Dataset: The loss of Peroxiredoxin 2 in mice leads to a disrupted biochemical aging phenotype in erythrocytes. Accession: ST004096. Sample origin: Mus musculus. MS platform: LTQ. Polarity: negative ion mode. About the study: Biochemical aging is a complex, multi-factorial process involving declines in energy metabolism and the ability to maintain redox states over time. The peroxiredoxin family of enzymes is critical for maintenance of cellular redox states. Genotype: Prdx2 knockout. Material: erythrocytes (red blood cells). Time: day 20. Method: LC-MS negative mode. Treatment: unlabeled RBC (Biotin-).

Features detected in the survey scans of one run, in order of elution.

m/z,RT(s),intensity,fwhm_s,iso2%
869.4,363,6.4e3,4,-
641.4,363,6.4e3,5,-
259.1,363,5.4e3,16,-
777.7,363,4.7e3,2,-
612.0,363,4.3e3,5,-
305.2,363,3.4e3,14,-
458.6,363,2.8e3,5,-
885.9,364,1.3e4,8,-
261.3,364,1.0e4,4,-
278.3,364,8.7e3,6,-
695.2,364,8.1e3,11,-
419.5,364,6.3e3,8,-
420.9,364,5.1e3,4,-
342.4,364,4.7e3,3,-
701.4,364,3.7e3,2,-
632.5,364,3.6e3,4,-
263.2,364,3.2e3,5,-
812.5,364,2.9e3,2,-
453.4,364,2.8e3,5,-
266.4,364,2.7e3,2,-
643.6,364,2.6e3,9,-
574.5,364,6.9e3,2,-
212.2,364,6.7e3,15,-
903.7,364,5.7e3,6,-
411.5,364,5.0e3,5,-
735.6,364,4.9e3,3,-
452.4,364,4.6e3,2,-
575.5,364,4.5e3,3,-
192.2,364,3.9e3,14,-
226.2,364,3.7e3,18,-
202.3,364,3.5e3,12,-
302.5,364,2.6e3,2,-
434.5,364,2.6e3,3,-
272.3,364,2.3e3,11,-
886.2,364,1.2e4,4,-
694.3,364,8.2e3,4,-
863.2,364,8.1e3,9,-
640.2,364,7.5e3,3,-
721.1,364,7.3e3,4,-
459.5,364,7.0e3,14,-
695.8,364,6.4e3,4,-
842.0,364,5.9e3,3,-
637.7,364,5.9e3,4,-
779.8,364,5.7e3,9,-
795.5,364,5.0e3,5,-
905.8,364,4.5e3,4,-
883.4,364,4.4e3,4,-
238.3,364,4.2e3,4,-
355.5,364,3.9e3,3,-
687.7,364,3.8e3,8,-
770.7,364,2.3e3,5,-
506.2,365,9.7e3,5,-
665.7,365,7.3e3,7,-
343.3,365,6.3e3,9,-
507.2,365,6.2e3,8,-
710.6,365,5.4e3,5,-
148.2,365,5.4e3,8,-
478.5,365,5.1e3,8,-
807.5,365,4.9e3,8,-
274.3,365,4.5e3,3,-
633.4,365,4.0e3,5,-
412.5,365,3.9e3,6,-
502.4,365,3.5e3,5,-
715.5,365,3.4e3,11,-
413.4,365,3.0e3,2,-
657.2,365,1.6e3,3,-
608.6,365,7.7e3,5,-
720.6,365,6.6e3,16,-
636.8,365,6.5e3,3,-
818.6,365,6.0e3,9,-
706.4,365,4.1e3,3,-
563.6,365,3.5e3,3,-
681.0,366,1.0e4,8,-
398.2,366,7.1e3,8,-
693.3,366,6.9e3,4,-
690.8,366,4.8e3,7,-
440.7,366,3.7e3,6,-
710.2,366,3.7e3,4,-
697.1,366,3.0e3,3,-
932.2,366,2.4e3,3,-
397.1,366,1.1e4,2,-
232.2,366,7.0e3,24,-
850.3,366,4.6e3,13,-
210.1,366,4.5e3,30,-
592.7,366,3.7e3,4,-
442.5,366,3.4e3,2,-
508.4,366,3.2e3,4,-
676.1,366,3.0e3,4,-
784.6,366,2.1e3,3,-
264.3,367,8.5e3,5,-
637.4,367,8.4e3,2,-
381.5,367,8.2e3,10,-
708.8,367,5.2e3,13,-
913.6,367,4.7e3,3,-
819.4,367,4.5e3,5,-
388.5,367,2.9e3,3,-
287.3,367,2.9e3,8,-
490.5,367,2.2e3,2,-
407.2,367,1.1e4,3,-
845.5,367,1.0e4,12,-
618.6,367,8.6e3,4,-
339.0,367,6.0e3,3,-
147.1,367,5.8e3,23,-
640.5,367,4.7e3,9,-
140.1,367,2.1e3,3,-
545.5,367,2.0e3,4,-
701.7,367,1.9e3,4,-
419.6,367,8.9e3,2,-
805.5,367,7.2e3,3,-
806.4,367,7.1e3,6,-
736.0,367,7.0e3,3,-
731.6,367,6.9e3,9,-
619.7,367,6.5e3,4,-
352.5,367,6.3e3,7,-
809.4,367,6.1e3,5,-
885.1,367,5.7e3,2,-
565.9,367,5.3e3,5,-
382.6,367,5.1e3,6,-
176.1,367,5.1e3,9,-
705.5,367,3.9e3,8,-
142.3,367,3.9e3,12,-
268.3,367,3.1e3,6,-
340.6,367,2.9e3,4,-
918.8,367,2.3e3,5,-
931.3,367,1.8e3,3,-
536.7,367,1.8e3,3,-
837.0,368,9.2e3,6,-
871.3,368,6.5e3,8,-
564.6,368,5.6e3,11,-
692.6,368,4.7e3,5,-
433.6,368,4.1e3,7,-
610.7,368,3.9e3,6,-
656.4,368,3.7e3,9,-
371.3,368,3.1e3,5,-
562.6,368,3.1e3,7,-
627.8,368,2.8e3,4,-
455.4,368,2.6e3,5,-
670.2,368,1.8e3,3,-
888.0,368,1.2e4,24,-
719.6,368,1.2e4,8,-
689.0,368,8.0e3,6,-
723.5,368,6.6e3,6,-
267.3,368,5.2e3,6,-
633.8,368,4.8e3,5,-
439.3,368,4.6e3,9,-
793.6,368,4.6e3,3,-
714.5,368,4.1e3,6,-
606.6,368,4.0e3,5,-
504.5,368,3.6e3,9,-
674.2,368,3.3e3,4,-
204.2,368,3.1e3,7,-
512.4,368,2.5e3,3,-
454.9,368,2.4e3,4,-
855.9,369,8.0e3,8,-
844.1,369,7.1e3,3,-
775.6,369,5.2e3,7,-
651.7,369,5.1e3,7,-
854.2,369,4.8e3,4,-
477.2,369,4.6e3,3,-
634.8,369,4.5e3,3,-
274.5,369,4.4e3,5,-
772.6,369,3.8e3,3,-
425.1,369,3.7e3,8,-
389.0,369,3.0e3,4,-
607.4,369,2.8e3,9,-
463.1,369,2.7e3,4,-
658.0,369,2.3e3,3,-
399.1,369,8.1e3,4,-
298.4,369,7.6e3,3,-
373.0,369,7.6e3,3,-
170.3,369,4.8e3,5,-
429.3,369,4.7e3,12,-
706.8,369,3.6e3,7,-
882.4,369,3.4e3,8,-
595.4,369,3.3e3,11,-
383.6,369,3.2e3,7,-
653.6,369,2.7e3,6,-
144.3,369,9.9e3,3,-
373.4,369,8.6e3,13,-
355.1,369,7.7e3,5,-
721.6,369,5.3e3,2,-
787.7,369,4.8e3,8,-
206.2,369,4.5e3,5,-
737.3,369,4.1e3,7,-
126.2,369,3.8e3,22,-
246.1,369,3.4e3,8,-
534.6,369,2.9e3,9,-
493.7,369,2.9e3,5,-
521.6,369,2.8e3,11,-
771.8,369,2.2e3,4,-
819.6,370,1.1e4,5,-
105.8,370,9.4e3,4,-
243.1,370,8.2e3,5,-
849.3,370,7.3e3,7,-
374.5,370,5.9e3,6,-
392.3,370,5.6e3,5,-
552.6,370,4.7e3,6,-
553.7,370,3.7e3,1,-
235.1,370,3.4e3,9,-
907.4,370,2.9e3,6,-
